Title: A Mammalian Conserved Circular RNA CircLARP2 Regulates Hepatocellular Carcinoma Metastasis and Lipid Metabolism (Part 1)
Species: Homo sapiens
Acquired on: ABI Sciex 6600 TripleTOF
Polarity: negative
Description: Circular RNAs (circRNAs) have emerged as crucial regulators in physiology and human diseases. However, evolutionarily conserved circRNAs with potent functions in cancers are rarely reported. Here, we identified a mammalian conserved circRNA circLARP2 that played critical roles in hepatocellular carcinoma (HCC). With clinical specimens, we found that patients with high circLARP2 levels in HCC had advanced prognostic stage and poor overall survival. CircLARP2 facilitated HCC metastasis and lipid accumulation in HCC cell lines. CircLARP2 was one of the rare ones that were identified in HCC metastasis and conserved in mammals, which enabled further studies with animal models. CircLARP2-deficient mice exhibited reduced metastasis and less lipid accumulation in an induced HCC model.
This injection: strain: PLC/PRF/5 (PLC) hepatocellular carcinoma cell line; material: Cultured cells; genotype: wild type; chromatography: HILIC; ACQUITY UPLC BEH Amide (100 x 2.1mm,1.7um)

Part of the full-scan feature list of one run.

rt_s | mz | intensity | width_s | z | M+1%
50 | 289.1025 | 2.0e5 | 6 | - | -
51 | 316.0424 | 1.4e6 | 4 | - | -
51 | 510.8829 | 1.2e6 | 3 | - | -
51 | 322.8940 | 1.2e6 | 4 | - | -
51 | 390.8818 | 1.1e6 | 4 | - | -
51 | 202.0486 | 1.1e6 | 4 | - | -
51 | 578.8708 | 9.8e5 | 3 | - | -
51 | 526.8573 | 9.3e5 | 3 | - | -
51 | 458.8698 | 8.6e5 | 3 | - | -
51 | 384.0302 | 7.9e5 | 3 | - | -
51 | 662.8324 | 7.7e5 | 3 | - | -
51 | 401.0799 | 7.2e5 | 5 | 1 | 14
51 | 452.0179 | 6.8e5 | 3 | - | -
51 | 594.8448 | 6.4e5 | 3 | - | -
51 | 254.9063 | 6.2e5 | 4 | - | -
51 | 216.0313 | 6.1e5 | 4 | - | -
51 | 232.0595 | 6.1e5 | 4 | - | -
51 | 444.8924 | 5.9e5 | 4 | - | -
51 | 339.0586 | 5.7e5 | 4 | - | -
51 | 324.8914 | 5.1e5 | 3 | - | -
51 | 652.8023 | 5.0e5 | 3 | - | -
51 | 270.0367 | 4.9e5 | 4 | - | -
51 | 392.8790 | 4.4e5 | 3 | - | -
51 | 245.0937 | 4.2e5 | 7 | - | -
51 | 596.8423 | 4.0e5 | 3 | - | -
51 | 720.7906 | 3.9e5 | 3 | - | -
51 | 407.0462 | 3.2e5 | 4 | - | -
51 | 528.8547 | 3.0e5 | 4 | - | -
51 | 460.8671 | 3.0e5 | 3 | - | -
51 | 654.7996 | 2.9e5 | 5 | - | -
51 | 322.0141 | 2.3e5 | 5 | - | -
51 | 236.0931 | 2.2e5 | 7 | - | -
52 | 536.8858 | 1.4e6 | 5 | - | -
52 | 292.9877 | 1.1e6 | 4 | - | -
52 | 604.8737 | 1.0e6 | 5 | - | -
52 | 588.8994 | 9.7e5 | 4 | - | -
52 | 360.9754 | 9.1e5 | 5 | - | -
52 | 672.8610 | 8.2e5 | 3 | - | -
52 | 310.1152 | 7.0e5 | 5 | - | -
52 | 224.9996 | 6.2e5 | 5 | - | -
52 | 428.9628 | 6.1e5 | 5 | - | -
52 | 356.1224 | 5.7e5 | 5 | - | -
52 | 740.8493 | 5.4e5 | 3 | - | -
52 | 402.0382 | 5.1e5 | 4 | - | -
52 | 264.0287 | 4.4e5 | 5 | - | -
52 | 496.9506 | 4.3e5 | 4 | - | -
52 | 808.8363 | 4.1e5 | 4 | - | -
52 | 564.9382 | 3.3e5 | 3 | - | -
52 | 236.0792 | 3.2e5 | 6 | - | -
52 | 292.0809 | 2.7e5 | 4 | - | -
52 | 632.9258 | 2.6e5 | 4 | - | -
52 | 400.0040 | 2.4e5 | 4 | - | -
52 | 485.9996 | 2.4e5 | 3 | - | -
52 | 332.0165 | 2.4e5 | 4 | - | -
52 | 678.8064 | 2.3e5 | 4 | - | -
52 | 287.0448 | 2.2e5 | 5 | - | -
52 | 467.9918 | 2.1e5 | 3 | - | -
52 | 266.9333 | 2.0e5 | 4 | - | -
52 | 302.1018 | 1.6e5 | 5 | - | -
52 | 502.8961 | 1.4e5 | 5 | - | -
52 | 762.7694 | 1.2e5 | 7 | - | -
53 | 266.0835 | 1.4e6 | 4 | 1 | 12
53 | 484.8725 | 8.1e5 | 6 | - | -
53 | 348.8970 | 7.8e5 | 7 | - | -
53 | 552.8598 | 7.1e5 | 5 | - | -
53 | 620.8476 | 6.6e5 | 5 | - | -
53 | 202.1085 | 6.4e5 | 5 | - | -
53 | 365.1189 | 6.3e5 | 6 | - | -
53 | 416.8846 | 6.0e5 | 8 | - | -
53 | 688.8347 | 5.1e5 | 5 | - | -
53 | 204.0667 | 5.1e5 | 6 | - | -
53 | 280.9091 | 5.0e5 | 8 | - | -
53 | 258.0237 | 4.9e5 | 4 | - | -
53 | 512.9244 | 4.5e5 | 5 | - | -
53 | 376.9493 | 4.3e5 | 6 | - | -
53 | 308.9615 | 4.0e5 | 5 | - | -
53 | 756.8226 | 3.9e5 | 4 | - | -
53 | 704.8112 | 3.7e5 | 7 | - | -
53 | 580.9126 | 3.7e5 | 5 | - | -
53 | 265.0884 | 3.6e5 | 4 | - | -
53 | 287.1410 | 3.2e5 | 4 | - | -
53 | 772.7991 | 3.1e5 | 6 | - | -
53 | 335.1116 | 2.7e5 | 4 | - | -
53 | 664.8743 | 2.7e5 | 4 | - | -
53 | 437.0441 | 2.6e5 | 5 | - | -
53 | 258.0990 | 2.5e5 | 4 | - | -
53 | 800.8485 | 2.4e5 | 4 | - | -
53 | 214.0488 | 2.3e5 | 7 | - | -
53 | 392.9236 | 2.3e5 | 7 | - | -
53 | 363.0254 | 1.1e5 | 5 | - | -
53 | 315.0634 | 1.0e5 | 4 | - | -
54 | 445.0766 | 1.0e6 | 4 | 1 | 25
54 | 271.0776 | 4.7e5 | 5 | - | -
54 | 568.8339 | 3.7e5 | 5 | - | -
54 | 840.7859 | 2.4e5 | 6 | - | -
54 | 460.9116 | 2.2e5 | 6 | - | -
54 | 732.8622 | 1.7e5 | 4 | - | -
54 | 748.8361 | 1.6e5 | 5 | - | -
54 | 816.8239 | 1.6e5 | 4 | - | -
54 | 856.7599 | 1.6e5 | 7 | - | -
